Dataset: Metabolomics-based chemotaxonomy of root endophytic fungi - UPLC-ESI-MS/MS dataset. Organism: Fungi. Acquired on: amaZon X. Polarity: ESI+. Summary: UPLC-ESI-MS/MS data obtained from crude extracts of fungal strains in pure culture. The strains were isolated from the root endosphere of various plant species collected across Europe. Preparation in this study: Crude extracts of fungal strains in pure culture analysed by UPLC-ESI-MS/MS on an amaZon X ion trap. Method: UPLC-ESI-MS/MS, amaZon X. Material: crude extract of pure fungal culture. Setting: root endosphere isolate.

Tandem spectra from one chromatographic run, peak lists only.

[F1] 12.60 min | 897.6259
strong (>30%): 522.2567 895.5872
medium (5-30%): 319.0292 377.1375 484.2180 523.2880 550.3901 601.4095 611.3134 612.3751 613.3633 615.4061 616.5118 617.2821 620.9907 639.4659 640.3347 641.3399 642.2905 643.3839 750.3694 751.3199 752.4918 796.5656 815.3515 833.6379 835.4348 837.3681 851.5622 872.5845 877.7086 878.4502 879.5660 880.4922 881.6298 895.8072

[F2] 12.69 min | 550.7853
strong (>30%): 294.1380
medium (5-30%): 282.1270 295.1116 300.1091 532.3976

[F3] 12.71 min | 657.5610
strong (>30%): 381.1451 639.4648
medium (5-30%): 265.1567 294.1588 300.0569 301.0534 329.7720 339.1163 343.1471 373.1342 382.1278 385.0845 396.1781 422.0379 453.1155 459.0858 476.3065 488.2452 513.1005 519.0530 544.5179 585.3656 586.2854 603.4460 604.4096 613.3687 616.3657 621.6663 622.5712 631.4283 638.3081 638.6127 640.1784 640.4711 641.3660 641.6014

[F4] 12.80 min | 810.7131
strong (>30%): 544.2529 562.2327 563.2377 750.4079
medium (5-30%): 270.9048 381.0840 382.0264 445.0982 525.2574 527.2489 528.2462 529.2441 545.0259 612.2944 620.1476 626.3799 627.4638 727.4825 751.3349 755.6468 773.5131 792.3391 792.5452 793.4314 808.5031
weak (<5%): 368.2730 382.2079 553.2321 562.6669 564.2628 625.4190 687.3658 706.4528 728.4155 749.5610 752.3947

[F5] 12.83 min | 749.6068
strong (>30%): 341.1435 465.1246 466.1496 685.4736
medium (5-30%): 256.8853 342.1116 345.0664 371.6703 381.0456 391.1350 407.0806 413.0910 433.0261 463.1147 481.1335 482.1456 483.1278 491.1753 492.2893 494.0747 562.2406 568.2949 623.4130 667.3491 689.4589 691.4754 705.4523 712.4696 713.5969 725.9594 729.3701 730.5204 731.4296 731.7375 732.4359 747.4764

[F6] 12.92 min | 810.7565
strong (>30%): 562.2560 563.2216 750.4009
medium (5-30%): 270.9089 527.2357 529.2034 530.2129 544.2736 625.4618 649.4506 751.4235 793.3433
weak (<5%): 369.1592 563.4163 564.2156 627.4388 752.2898

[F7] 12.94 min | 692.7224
strong (>30%): 311.0270 546.3547 551.3303 553.4409 567.4766 568.3810 632.0217 673.3668 674.3962
medium (5-30%): 210.0112 326.8802 391.1781 393.0822 394.0844 399.0844 407.0593 410.0680 447.0767 493.0173 513.3563 549.4838 552.0958 552.2828 552.5071 566.1988 575.3666 610.1470 626.4542 631.2407 646.4283 647.1946 648.5566 650.4955 674.1240 675.2162 675.6683

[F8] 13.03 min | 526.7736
strong (>30%): 270.1466
medium (5-30%): 271.1369 282.1748 300.1367 508.3682

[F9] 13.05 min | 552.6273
strong (>30%): 296.1532
medium (5-30%): 282.1624 294.1374 297.1669 300.1148 534.4227 535.4374
weak (<5%): 301.1216

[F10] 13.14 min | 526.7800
strong (>30%): 270.1654
medium (5-30%): 271.1901 282.1019 300.1303 301.1471 508.4742

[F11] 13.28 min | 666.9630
strong (>30%): 283.1157 284.1210 309.1498
medium (5-30%): 185.8342 255.1170 268.1415 278.0764 296.0250 297.0531 317.9905 339.0266 352.9761 369.1261 371.0841 380.0227 396.9907 409.8970 410.2266 415.2406 426.0855 437.0535 439.9596 491.1471 525.2411 531.3025 539.2406 549.0845 550.1782 566.2719 594.7098 609.3344 624.2409 631.6783 632.6799 647.1404 648.5528

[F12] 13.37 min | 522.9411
strong (>30%): 270.2090 298.1988
medium (5-30%): 299.2931
weak (<5%): 271.1685 296.1174 297.0228

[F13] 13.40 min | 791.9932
strong (>30%): 540.3217 541.3453 542.2555
medium (5-30%): 218.0842 229.0222 245.9943 337.0221 349.1012 457.0218 491.2318 494.2381 507.0582 510.1988 513.0914 513.2728 522.3351 543.2201 553.2406 621.4188 663.3979 703.4774 703.6829 707.3696 710.3737 711.0656 711.4399 730.3463 732.4312 733.5106 745.3834 747.7751 756.5597 758.3671 763.4297 775.5107 782.3344

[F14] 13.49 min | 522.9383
strong (>30%): 268.2853 298.2383
medium (5-30%): 256.2091 270.1777 299.0538 299.2610

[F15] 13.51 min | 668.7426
strong (>30%): 283.1581 311.1440
medium (5-30%): 284.2183 312.1804 425.1859 631.4228
weak (<5%): 649.2774

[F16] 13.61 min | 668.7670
strong (>30%): 283.0936 284.0483 310.9999 311.2322 411.1782 412.1192 471.0874 511.2064 585.2950 651.8657
medium (5-30%): 283.2007 312.0246 312.2315 372.8967 386.2715 389.0840 391.0842 392.9904 395.1153 422.1783 425.0537 426.9771 500.1270 502.2720 510.2954 521.1153 527.1158 545.1785 547.0843 580.3972 586.9292 587.2130 609.5312 622.8975 636.4591 652.4911

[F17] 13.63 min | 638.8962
strong (>30%): 283.1719 309.9906 311.1367 381.0533 472.1186 579.5456
medium (5-30%): 228.7402 232.9630 270.1781 271.1480 284.8798 285.2433 311.3214 312.1784 314.9602 317.1058 327.8654 328.8055 341.8030 348.0531 369.0578 378.1154 382.2405 390.8658 408.2404 449.1162 463.1155 526.4906 541.2874 547.1467 569.2727 577.3368 580.4487 602.4968 620.4356 621.2868

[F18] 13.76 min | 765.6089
strong (>30%): 467.0367 507.1115
medium (5-30%): 468.0867 482.2958 483.2101 484.2468 485.2384 493.0651 500.1855 502.2769 508.1701 564.2966 625.4360 683.9911 734.3997 741.4047 763.5131
weak (<5%): 280.8723 437.0304 593.4026 740.3654 740.9049 748.3092

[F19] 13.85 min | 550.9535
strong (>30%): 298.2334
medium (5-30%): 194.9586 265.2404 269.0842 296.2719 299.1993 300.2091 326.1566 433.1785 505.5187 535.3336
weak (<5%): 436.8956

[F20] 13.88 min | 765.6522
strong (>30%): 283.2090 295.0843 308.1155 351.8667 467.0148 468.0795 482.2781 484.0980 485.3175 486.1819 500.2717 507.0456 540.2584 622.9709 654.8038 664.2335 682.8701 740.9290 746.8987 755.6784 763.9283
medium (5-30%): 333.0846 369.8984 441.2149 451.1450 469.3655 502.2810 510.3351 531.0531 535.3970 536.3750 681.1159 741.0864 745.7404 747.4606 748.8666

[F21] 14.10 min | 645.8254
strong (>30%): 293.0845 293.8664 294.0922 296.9592 332.0840 354.1160 376.0846 389.1471 413.9904 459.0842 489.0803 503.2096 509.2404 529.2717 531.0543 563.2902 584.3438 588.2090 599.2052 627.2762 628.5173 629.2654 644.2954
medium (5-30%): 312.0840 359.9289 390.1142 402.9900 512.2720 517.1157 518.4594 533.4912 565.1169 583.4907 600.3661 601.4902 606.2075

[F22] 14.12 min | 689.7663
strong (>30%): 247.9282 277.9907 335.0843 336.9294 410.8658 417.0577 433.0220 489.3367 501.2406 505.0537 511.1778 516.1927 518.2408 523.2700 533.3342 543.4178 545.0220 564.3003 566.3660 572.3032 597.3804 606.3649 606.8665 607.3277 608.1668 609.3447 615.3032 617.3972 621.3969 622.4122 623.3034 630.2825 645.4124 653.2497 653.5065 671.6405

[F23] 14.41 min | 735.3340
strong (>30%): 501.2021 502.2045 519.1956 653.2957 654.2873
medium (5-30%): 385.0792 386.1162 503.2374 517.1926 520.1665 655.2561 731.5461 732.4593 733.4948
weak (<5%): 515.1384 534.1423 730.5352

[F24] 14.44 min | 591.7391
strong (>30%): 264.1780 310.9316 318.9593 450.1157 509.1371 519.3030 525.1163 572.3108 572.5122
medium (5-30%): 170.8959 175.0214 293.0825 302.0231 307.9544 312.1762 341.2095 356.2089 358.9576 418.0215 447.2137 506.2716 507.9275 516.2094 534.3030 574.4326 590.2095

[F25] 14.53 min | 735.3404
strong (>30%): 651.3472 733.5685
medium (5-30%): 266.8971 312.1628 373.1157 377.1165 449.0343 455.9902 462.8981 467.1274 476.3029 477.0842 478.9290 504.2721 505.2403 519.2278 520.1884 531.4904 553.2102 569.1461 588.2701 607.9589 615.3032 636.4287 649.2402 653.3976 653.7457 654.1715 654.3490 675.3033 686.5838 691.4177 699.4595 708.3969 715.3282 716.3674

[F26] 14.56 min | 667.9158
strong (>30%): 411.1266 412.0319 439.0915
medium (5-30%): 188.9280 283.1794 303.0520 311.0424 333.1122 375.2426 384.9149 412.2537 439.9904 458.1476 467.1231 475.0849 477.1471 495.2090 531.1180 537.3035 549.8665 557.3032 579.0220 581.1780 596.2094 600.2186 603.4285 609.2430 620.3664 623.2836 623.5084 627.1791 631.3722 635.2728 641.2162 650.4626 651.7375

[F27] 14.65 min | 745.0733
strong (>30%): 663.3684 664.3512
medium (5-30%): 607.2042 665.3502 675.3638

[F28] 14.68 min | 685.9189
strong (>30%): 428.1221 429.1064 474.0856 507.1492 664.4774 666.4771 676.4542 678.3984 679.1528 680.2567 681.4811 681.6663 682.4296 683.3493
medium (5-30%): 195.8979 264.1724 280.0842 294.2406 305.8968 311.9278 342.1229 404.8971 495.3349 574.4600 583.4600 623.4595 647.4714 653.3262 654.3215 664.7427 665.7612 677.1841 677.4575 679.4135 683.5587 684.2795

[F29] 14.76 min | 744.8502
strong (>30%): 663.3963 664.3442
medium (5-30%): 607.2804 665.4173
weak (<5%): 608.2904

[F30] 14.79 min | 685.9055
strong (>30%): 281.1469 300.1159 387.0222 404.8345 428.1944 472.0223 513.1472 629.2717 639.1181 647.5599 650.5107 651.3974 665.4770 665.8703 666.6006 667.4910 668.6154 683.4814
medium (5-30%): 227.0531 428.3815 428.9680 429.1512 430.2402 457.2397 475.0828 517.1080 523.4413 529.1144 602.3015 603.2408 620.4343 635.4587 638.2089 667.7880 681.2396 681.4317

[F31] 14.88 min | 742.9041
strong (>30%): 663.3641 664.3490
medium (5-30%): 607.2377 608.3337
weak (<5%): 538.3018 665.3112

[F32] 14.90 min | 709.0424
strong (>30%): 663.3629 664.3329
medium (5-30%): 607.2916 608.2415 609.2347 665.4496

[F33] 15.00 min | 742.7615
strong (>30%): 663.3672 664.3659
medium (5-30%): 538.2876 607.3223 608.2837
weak (<5%): 665.3384

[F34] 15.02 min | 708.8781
strong (>30%): 663.3725 664.3624
medium (5-30%): 607.3120 608.3279 641.4596

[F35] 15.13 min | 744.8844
strong (>30%): 663.3494 664.3690
medium (5-30%): 463.0411 603.4507 607.2646 665.4488
weak (<5%): 463.2582 662.9097

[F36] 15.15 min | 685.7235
strong (>30%): 318.0129 428.1618 587.3657 616.4819 640.3075 666.5826 667.5856 668.3359
medium (5-30%): 212.9596 239.8347 261.0218 272.9585 282.9590 321.9907 350.1786 350.8046 356.3027 362.1468 362.8345 401.8031 408.9608 415.2095 436.8651 438.0526 514.2404 518.1794 559.4598 566.3350 570.3967 573.2092 612.3338 617.2404 648.5528 649.3628 664.7096 670.1465

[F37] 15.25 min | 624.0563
strong (>30%): 251.9596 293.0221 330.9603 342.1158 355.0527 365.9903 372.0220 378.2096 391.1159 395.2718 396.0219 413.0373 413.2812 424.9591 530.1782 543.1156 563.2697 565.3970 577.4963 587.2403 605.4592
medium (5-30%): 210.8376 326.0823 367.1157 367.9589 369.0501 381.1156 427.9270 439.9579 451.0838 477.1157 519.3969 533.1770 557.2714 564.1448 607.2765

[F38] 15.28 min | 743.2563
strong (>30%): 663.3637 664.3655
medium (5-30%): 538.3651 603.3762 607.3007 608.2281 657.3231 665.4258

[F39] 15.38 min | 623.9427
strong (>30%): 367.1092 393.1468 461.0536 540.4739 579.3030 587.4516 606.6095 607.6781
medium (5-30%): 344.1467 344.9590 367.2696 381.3028 394.9286 446.1183 578.3344 605.3968

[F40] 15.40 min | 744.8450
strong (>30%): 664.3762 665.4347
medium (5-30%): 327.2094 352.9203 382.0849 388.1481 405.1155 412.9906 429.0678 430.1477 463.1155 486.2404 487.0836 489.1476 502.1781 543.1238 557.3345 575.3046 577.4280 589.2124 603.3064 603.5084 604.4951 607.2487 607.9906 608.2935 612.2102 631.3967 657.2787 659.4915 663.3927 664.9064 677.4280 702.4282 727.0645
weak (<5%): 462.0540
